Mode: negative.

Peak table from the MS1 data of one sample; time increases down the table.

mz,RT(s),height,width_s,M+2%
190.880,963,9.8e0,4,-
716.156,963,9.1e0,8,-
178.840,964,3.3e1,10,-
219.975,964,2.6e1,17,-
136.885,964,1.9e1,11,-
927.209,964,1.5e1,22,-
517.112,964,1.0e1,11,-
176.843,965,1.9e1,16,-
262.808,966,2.0e1,10,-
715.149,966,1.9e1,10,-
148.895,966,1.1e1,14,-
927.224,968,1.9e1,9,-
114.930,969,2.5e1,39,-
222.834,969,1.9e1,11,-
759.584,969,1.4e1,13,-
1003.209,969,8.1e0,7,-
201.850,970,3.4e1,18,-
258.971,970,1.4e1,5,-
243.818,970,8.9e0,5,-
268.774,970,8.3e0,9,-
136.887,971,2.1e1,6,-
220.813,971,1.1e1,20,-
790.188,971,1.1e1,7,-
180.983,971,9.3e0,7,-
102.929,972,1.9e1,10,-
709.448,972,1.2e1,10,-
125.921,972,1.2e1,8,-
817.479,972,7.1e0,10,-
118.922,973,2.6e1,39,-
159.890,973,2.2e1,9,-
240.857,973,1.9e1,6,-
236.809,973,1.7e1,15,-
681.502,973,1.6e1,4,-
274.779,973,1.2e1,16,-
261.806,973,1.1e1,8,-
338.758,973,1.1e1,8,-
143.896,973,1.0e1,13,-
381.702,973,9.1e0,4,-
1001.216,974,1.2e1,6,-
259.809,974,8.7e0,9,-
